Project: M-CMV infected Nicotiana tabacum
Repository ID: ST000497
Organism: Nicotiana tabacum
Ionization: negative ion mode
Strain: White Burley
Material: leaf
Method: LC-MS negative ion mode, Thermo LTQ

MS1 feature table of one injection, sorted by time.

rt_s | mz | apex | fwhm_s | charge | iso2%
95 | 282.0 | 1.4e4 | 1 | - | -
95 | 206.9 | 5.8e3 | 2 | 1 | -
96 | 134.0 | 2.1e5 | 2 | 1 | -
96 | 197.0 | 4.2e4 | 2 | 1 | 8
96 | 353.1 | 7.3e3 | 3 | 1 | -
96 | 180.0 | 6.1e3 | 2 | - | -
96 | 293.1 | 9.1e3 | 2 | - | -
97 | 260.9 | 1.0e4 | 2 | 1 | -
97 | 232.1 | 7.3e3 | 2 | 1 | 5
99 | 293.1 | 1.2e4 | 3 | 1 | 5
99 | 446.3 | 7.4e3 | 3 | 1 | 7
100 | 357.1 | 7.6e3 | 2 | 1 | -
103 | 330.1 | 2.0e4 | 2 | 1 | 4
103 | 136.0 | 1.5e4 | 4 | - | -
103 | 201.1 | 8.4e3 | 2 | 1 | -
107 | 233.1 | 6.3e3 | 2 | 1 | -
108 | 307.1 | 1.1e4 | 2 | 1 | -
108 | 251.1 | 7.2e3 | 2 | - | -
110 | 185.0 | 1.2e4 | 3 | - | -
112 | 354.9 | 7.7e3 | 2 | 1 | 9
115 | 172.1 | 1.6e5 | 2 | 1 | 1
115 | 171.2 | 7.7e4 | 2 | - | -
115 | 170.2 | 5.4e4 | 2 | - | -
115 | 169.1 | 1.7e4 | 2 | - | -
115 | 146.0 | 5.8e3 | 33 | - | -
116 | 337.1 | 4.2e4 | 2 | 1 | 3
116 | 353.1 | 8.0e3 | 2 | 1 | -
116 | 245.2 | 6.0e3 | 2 | 1 | 12
117 | 164.0 | 1.7e5 | 2 | 1 | -
117 | 243.1 | 8.7e3 | 2 | - | -
121 | 241.1 | 9.9e3 | 2 | 1 | -
121 | 186.0 | 1.7e4 | 3 | - | -
128 | 213.2 | 6.3e3 | 3 | 1 | -
128 | 367.2 | 6.7e3 | 1 | 1 | -
130 | 208.1 | 1.1e6 | 2 | 1 | 2
130 | 417.1 | 2.1e5 | 2 | 1 | 5
130 | 416.3 | 4.5e4 | 3 | - | -
130 | 253.9 | 1.9e4 | 2 | - | -
130 | 648.4 | 1.4e4 | 2 | 1 | 28
130 | 664.4 | 1.2e4 | 2 | 1 | 18
130 | 415.4 | 1.1e4 | 2 | - | -
131 | 207.1 | 9.3e4 | 2 | - | -
131 | 439.3 | 9.7e3 | 4 | - | -
131 | 203.1 | 6.8e4 | 2 | 1 | -
134 | 247.1 | 2.8e4 | 2 | 1 | -
136 | 351.1 | 6.4e3 | 3 | 1 | -
137 | 337.2 | 8.1e3 | 2 | 1 | -
139 | 215.1 | 6.5e3 | 2 | 1 | -
140 | 279.1 | 6.1e3 | 4 | 1 | -
145 | 299.2 | 1.2e4 | 2 | 1 | -
146 | 337.1 | 2.5e4 | 2 | 1 | 4
148 | 421.0 | 7.9e3 | 2 | 1 | 11
149 | 375.2 | 6.1e3 | 2 | 1 | 10
150 | 351.1 | 3.5e4 | 2 | 1 | -
150 | 349.1 | 6.2e3 | 2 | 1 | -
153 | 261.1 | 6.3e3 | 2 | 1 | -
154 | 126.1 | 2.0e4 | 2 | 1 | -
154 | 467.2 | 9.4e3 | 2 | 1 | 10
158 | 371.2 | 5.7e3 | 3 | 1 | -
161 | 319.0 | 1.4e4 | 2 | 1 | -
163 | 261.1 | 5.5e4 | 2 | 1 | 3
165 | 175.1 | 2.8e4 | 2 | 1 | -
165 | 389.3 | 2.0e4 | 2 | 1 | 4
165 | 319.1 | 7.6e3 | 2 | 1 | 8
165 | 243.2 | 6.8e3 | 3 | 1 | -
167 | 145.0 | 1.8e4 | 6 | - | -
167 | 472.3 | 1.4e4 | 3 | 1 | 6
171 | 389.2 | 1.5e4 | 2 | 1 | 6
171 | 146.0 | 6.7e3 | 44 | - | -
175 | 686.3 | 7.5e3 | 2 | 1 | 7
176 | 293.2 | 7.8e3 | 2 | 1 | -
176 | 198.0 | 1.4e6 | 2 | 1 | -
176 | 200.0 | 4.3e5 | 2 | 1 | 1
176 | 396.9 | 2.1e5 | 2 | 1 | -
176 | 398.9 | 1.1e5 | 2 | 1 | -
176 | 401.0 | 3.6e4 | 2 | 1 | -
176 | 600.1 | 1.9e4 | 2 | 1 | 29
176 | 419.1 | 1.3e4 | 2 | 1 | -
176 | 243.8 | 1.1e4 | 2 | 1 | -
176 | 620.2 | 1.0e4 | 2 | 1 | -
176 | 821.0 | 1.0e4 | 2 | 1 | -
176 | 234.0 | 1.0e4 | 2 | 1 | -
176 | 421.2 | 9.3e3 | 2 | 1 | 18
176 | 634.2 | 8.4e3 | 2 | 1 | -
176 | 618.2 | 8.3e3 | 2 | 1 | -
176 | 282.0 | 8.2e3 | 3 | - | -
176 | 636.2 | 8.0e3 | 2 | 1 | -
176 | 819.0 | 7.0e3 | 2 | 1 | -
176 | 175.2 | 6.9e3 | 2 | - | -
176 | 437.1 | 6.0e3 | 2 | 1 | -
176 | 261.0 | 5.9e3 | 2 | 1 | 28
177 | 467.9 | 3.3e4 | 2 | 1 | -
177 | 269.1 | 1.9e4 | 2 | 1 | 8
177 | 470.0 | 1.2e4 | 2 | 1 | -
177 | 702.2 | 4.2e4 | 2 | 1 | 10
179 | 681.0 | 1.9e4 | 2 | 1 | 10
182 | 255.1 | 1.6e4 | 2 | - | -
182 | 215.1 | 8.5e3 | 2 | 1 | -
183 | 404.3 | 7.1e3 | 2 | - | -
183 | 201.1 | 6.1e3 | 4 | - | -
